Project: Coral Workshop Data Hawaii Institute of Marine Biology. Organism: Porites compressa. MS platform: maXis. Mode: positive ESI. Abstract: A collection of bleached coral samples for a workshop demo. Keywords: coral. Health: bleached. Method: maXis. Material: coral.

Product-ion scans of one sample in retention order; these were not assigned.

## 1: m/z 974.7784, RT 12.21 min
ABUNDANT, > 25 % | 430.917, 226.954, 498.899, 634.867, 702.873, 566.890, 294.945
LESS ABUNDANT, 5–25 % | 362.928, 608.887, 844.761, 431.909, 265.149, 227.951, 567.891, 770.841, 700.124, 773.572, 898.845, 906.852, 158.974, 357.223, 635.875

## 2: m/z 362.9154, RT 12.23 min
ABUNDANT, > 25 % | 158.965, 226.956
LESS ABUNDANT, 5–25 % | 232.062, 241.052, 230.069, 297.123, 193.002, 90.978, 159.973, 211.203, 230.052, 240.054, 149.119, 192.030, 307.162, 158.993, 329.168, 263.324, 202.027, 231.062, 217.098, 303.105

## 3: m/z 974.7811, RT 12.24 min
ABUNDANT, > 25 % | 498.898, 430.910, 566.885, 226.952, 362.924, 634.868
LESS ABUNDANT, 5–25 % | 158.962, 702.857, 770.846, 553.306, 294.940, 216.919, 710.296, 431.933, 773.244, 353.932, 583.879, 265.959, 773.958, 501.141, 404.923, 903.569

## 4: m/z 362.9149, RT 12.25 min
ABUNDANT, > 25 % | 158.965, 226.951, 230.058, 90.980, 240.052
LESS ABUNDANT, 5–25 % | 292.998, 161.015, 245.934, 243.058, 231.084, 212.049, 253.066, 242.054, 244.310, 232.129, 329.212, 175.149, 322.158, 323.191, 160.109

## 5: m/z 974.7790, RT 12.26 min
ABUNDANT, > 25 % | 430.914, 498.897, 566.885, 226.953, 362.926, 634.882
LESS ABUNDANT, 5–25 % | 499.907, 702.856, 770.850, 158.966, 906.828, 570.882, 620.534, 664.819, 880.797, 432.961, 772.565, 488.882, 265.960, 838.824, 129.990, 660.997

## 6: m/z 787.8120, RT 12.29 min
ABUNDANT, > 25 % | 226.951, 362.927
LESS ABUNDANT, 5–25 % | 378.909, 243.941, 430.926, 336.942, 200.959, 447.900, 270.979, 447.955, 515.884, 158.963, 294.935, 446.891, 727.635, 325.046, 323.113, 107.965, 310.926, 516.803, 602.156, 265.960

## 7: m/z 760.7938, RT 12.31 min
ABUNDANT, > 25 % | 226.951, 352.901, 200.946, 216.923, 354.896, 265.966, 284.909, 270.975, 430.921, 362.924
LESS ABUNDANT, 5–25 % | 181.079, 488.881, 217.936, 757.581, 608.894, 286.926, 695.476, 158.967, 227.954, 404.915, 297.199, 498.895

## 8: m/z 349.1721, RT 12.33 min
ABUNDANT, > 25 % | 216.044, 251.116, 305.884, 233.994, 240.268, 303.112, 239.057, 347.180, 344.752

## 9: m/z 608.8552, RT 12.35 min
ABUNDANT, > 25 % | 200.955, 336.926
LESS ABUNDANT, 5–25 % | 226.954, 135.005, 129.988, 270.977, 201.960, 377.233, 242.924, 279.194, 344.158, 251.129, 268.940, 540.884, 158.971, 227.947, 335.175, 336.985, 147.002, 311.946, 447.909, 265.961

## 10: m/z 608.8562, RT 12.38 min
ABUNDANT, > 25 % | 200.953
LESS ABUNDANT, 5–25 % | 270.978, 265.961, 158.963, 226.950, 349.179, 242.938, 471.319, 129.990, 336.932, 198.979, 283.152, 294.943, 309.242, 430.908, 521.315, 202.957, 271.007, 135.002, 355.057, 524.237, 362.921

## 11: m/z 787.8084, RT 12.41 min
ABUNDANT, > 25 % | 226.950, 498.909, 362.933, 294.947, 310.930, 158.965, 430.905, 378.911, 243.946
LESS ABUNDANT, 5–25 % | 447.900, 379.906, 242.928, 107.975, 363.939, 439.158, 231.136, 676.789, 404.914, 448.923, 720.797, 311.917, 197.975

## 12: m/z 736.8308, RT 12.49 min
ABUNDANT, > 25 % | 226.954, 362.926, 430.911
LESS ABUNDANT, 5–25 % | 566.887, 647.882, 599.340, 205.091, 296.990, 702.938, 529.845, 395.891, 567.888, 514.899, 532.895, 158.963, 265.963, 336.926, 431.934, 464.893, 197.071, 295.934, 298.913

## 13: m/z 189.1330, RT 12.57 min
ABUNDANT, > 25 % | 134.096, 149.120
LESS ABUNDANT, 5–25 % | 135.098, 148.108, 174.111, 172.112, 173.103, 148.126, 160.112, 150.124, 105.064, 128.053, 160.094, 145.088, 160.072

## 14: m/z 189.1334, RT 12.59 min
ABUNDANT, > 25 % | 134.096, 149.120
LESS ABUNDANT, 5–25 % | 146.099, 145.085, 136.105, 158.104, 175.117, 159.104, 135.102, 173.103, 174.121, 117.063, 148.119, 146.082, 171.196
LOW ABUNDANCE, ≤ 5 % | 150.117, 119.068, 120.078, 163.168, 175.815

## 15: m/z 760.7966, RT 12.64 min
ABUNDANT, > 25 % | 226.955, 362.928, 294.939, 200.952, 216.929
LESS ABUNDANT, 5–25 % | 430.919, 352.900, 354.899, 556.858, 439.863, 570.874, 235.132, 473.897, 691.484, 217.941, 218.918, 356.916, 489.072, 582.858, 561.974, 184.078, 158.962

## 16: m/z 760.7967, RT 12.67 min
ABUNDANT, > 25 % | 226.956, 158.964, 420.886, 430.916, 352.902, 284.920, 336.928
LESS ABUNDANT, 5–25 % | 218.925, 422.901, 353.907, 431.340, 488.884, 285.054, 216.922, 354.895, 532.843, 708.899, 268.961, 446.912, 472.902, 184.075, 544.882

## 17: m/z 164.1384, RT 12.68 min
ABUNDANT, > 25 % | 134.096, 135.105
LESS ABUNDANT, 5–25 % | 148.112, 149.121, 136.106, 120.080, 122.100, 121.088, 150.123, 107.078, 93.049, 132.079, 149.088
LOW ABUNDANCE, ≤ 5 % | 119.068, 103.049, 134.153, 135.130, 136.145, 130.070, 131.084, 146.094, 118.078

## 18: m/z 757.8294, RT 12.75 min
ABUNDANT, > 25 % | 226.951, 488.875, 362.930, 430.913, 158.967, 200.951, 420.892
LESS ABUNDANT, 5–25 % | 472.899, 624.848, 692.808, 556.852, 355.146, 404.931, 608.876, 135.000, 619.531, 625.044, 744.894, 352.902, 486.917, 487.932, 604.889

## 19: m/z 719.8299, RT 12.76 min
ABUNDANT, > 25 % | 226.953, 310.925
LESS ABUNDANT, 5–25 % | 472.901, 242.926, 466.863, 294.939, 624.850, 177.090, 707.336, 404.937, 158.969, 378.914, 363.922, 717.583, 503.252, 335.948, 420.893, 362.935, 379.922, 717.508, 356.930, 243.941

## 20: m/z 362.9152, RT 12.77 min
ABUNDANT, > 25 % | 158.965, 90.977, 226.951, 230.059
LESS ABUNDANT, 5–25 % | 261.175, 251.063, 232.054, 233.116, 180.988, 160.967, 361.229, 149.053, 104.967, 209.075, 250.165, 212.052, 253.190, 361.180, 162.052, 359.065, 118.968, 305.091

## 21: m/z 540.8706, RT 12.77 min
ABUNDANT, > 25 % | 200.952
LESS ABUNDANT, 5–25 % | 226.954, 520.320, 135.004, 329.158, 336.931, 453.872, 270.975, 129.991, 201.016, 158.968, 162.935, 123.113, 264.162, 198.970, 478.195, 383.139, 189.082, 379.269, 322.884, 443.083, 282.295

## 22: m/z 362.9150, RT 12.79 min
ABUNDANT, > 25 % | 158.964
LESS ABUNDANT, 5–25 % | 90.977, 212.057, 208.040, 232.060, 253.072, 230.064, 150.129, 240.051, 231.059, 160.972, 241.051, 294.095, 158.815, 226.958, 269.297

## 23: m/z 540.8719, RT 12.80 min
ABUNDANT, > 25 % | 200.953, 226.951, 158.968
LESS ABUNDANT, 5–25 % | 479.314, 242.940, 135.006, 413.259, 201.954, 339.128, 268.944, 274.162, 418.311, 265.959, 295.955, 366.384, 438.865, 378.903, 173.079, 310.930, 237.116, 129.991, 362.918

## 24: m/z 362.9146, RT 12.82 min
ABUNDANT, > 25 % | 158.963, 226.949
LESS ABUNDANT, 5–25 % | 242.053, 90.976, 289.079, 253.078, 183.966, 160.966, 227.017, 232.068, 361.285, 149.118, 230.052, 346.312, 240.045, 361.228, 361.194, 210.891, 305.204, 241.048, 273.104, 159.058

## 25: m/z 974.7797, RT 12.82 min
ABUNDANT, > 25 % | 430.915, 226.951, 566.891, 362.923, 702.851, 498.896, 634.879
LESS ABUNDANT, 5–25 % | 158.964, 363.934, 431.924, 175.037, 165.101, 420.891, 635.900, 540.423, 294.940, 787.408, 969.003, 770.828, 227.945, 265.962, 364.929

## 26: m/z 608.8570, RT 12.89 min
ABUNDANT, > 25 % | 200.952, 226.954, 336.927
LESS ABUNDANT, 5–25 % | 201.960, 404.900, 135.000, 158.963, 269.043, 344.871, 243.941, 174.954, 270.980, 371.174, 430.911, 243.059, 265.957, 268.962, 269.069, 378.924, 472.261, 494.111, 470.913

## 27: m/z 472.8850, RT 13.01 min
ABUNDANT, > 25 % | 200.952, 226.947, 135.005
LESS ABUNDANT, 5–25 % | 328.187, 471.335, 266.996, 222.943, 251.075, 283.118, 383.235, 150.124, 201.052, 286.069, 200.060, 413.263, 158.962, 281.132, 277.149, 338.931

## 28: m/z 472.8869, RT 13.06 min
ABUNDANT, > 25 % | 200.951, 226.949
LESS ABUNDANT, 5–25 % | 129.995, 137.010, 471.352, 471.227, 271.113, 168.076, 387.204, 158.964, 336.933, 140.152, 338.103, 135.002, 336.262, 402.680, 282.071, 379.912, 408.214, 385.182, 202.985, 375.206

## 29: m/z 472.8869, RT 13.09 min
ABUNDANT, > 25 % | 200.953
LESS ABUNDANT, 5–25 % | 226.951, 158.962, 268.129, 417.368, 352.963, 135.001, 337.277, 313.860, 179.105, 359.310, 132.986, 270.981, 200.052, 310.942, 174.954, 381.294, 366.087, 471.364, 200.255, 135.058, 337.211

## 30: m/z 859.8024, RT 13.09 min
ABUNDANT, > 25 % | 226.953, 498.898, 430.916, 608.885, 294.939, 431.920, 158.969
LESS ABUNDANT, 5–25 % | 812.848, 227.953, 540.886, 472.905, 570.877, 233.088, 174.935, 525.475, 676.953, 396.339, 634.859, 362.928, 608.878, 568.977, 719.892

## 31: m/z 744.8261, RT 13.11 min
ABUNDANT, > 25 % | 472.904, 226.950, 336.928, 540.890, 404.914
LESS ABUNDANT, 5–25 % | 362.928, 473.905, 608.871, 158.965, 227.954, 676.867, 293.192, 61.970, 474.934, 610.864, 430.917, 541.901, 337.933, 651.744, 242.925, 294.938, 486.368

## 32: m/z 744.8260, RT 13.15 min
ABUNDANT, > 25 % | 472.903, 226.952, 336.927, 404.919, 540.889
LESS ABUNDANT, 5–25 % | 158.964, 362.926, 430.912, 200.954, 473.908, 608.878, 337.928, 474.917, 333.850, 541.890, 609.897, 446.922, 675.360, 310.903, 475.123, 646.832, 700.087

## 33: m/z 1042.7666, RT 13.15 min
ABUNDANT, > 25 % | 226.953, 566.887, 634.879, 498.899, 702.865, 770.851, 362.931, 635.890, 771.864
LESS ABUNDANT, 5–25 % | 363.962, 158.963, 430.918, 499.906, 295.936, 90.977, 568.915, 772.870, 840.290, 242.922, 227.951, 245.918, 451.902

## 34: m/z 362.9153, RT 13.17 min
ABUNDANT, > 25 % | 158.965, 226.954
LESS ABUNDANT, 5–25 % | 90.977, 227.043, 230.058, 240.057, 232.063, 228.954, 332.046, 148.918, 361.260, 204.935
LOW ABUNDANCE, ≤ 5 % | 71.924, 233.061, 185.038, 193.005, 148.117, 159.969, 162.889, 345.193, 341.068, 161.071

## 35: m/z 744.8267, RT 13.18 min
ABUNDANT, > 25 % | 472.905, 226.952, 336.928, 404.917, 540.894, 362.923, 242.932, 158.967, 608.876
LESS ABUNDANT, 5–25 % | 718.834, 430.905, 408.927, 541.886, 268.945, 719.884, 570.841, 306.892, 265.964, 676.879, 438.141, 675.894, 288.911

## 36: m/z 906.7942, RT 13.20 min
ABUNDANT, > 25 % | 226.953, 362.926, 498.902, 430.919, 566.884, 158.963
LESS ABUNDANT, 5–25 % | 227.955, 634.858, 702.875, 362.998, 483.879, 902.777, 528.844, 371.871, 368.200, 466.883, 242.918, 570.836, 564.870, 253.773, 365.113, 848.816

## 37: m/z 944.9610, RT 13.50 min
ABUNDANT, > 25 % | 261.989, 764.862, 786.668, 864.630, 847.829, 773.411, 777.745, 670.832, 911.160, 748.684, 784.721, 763.083
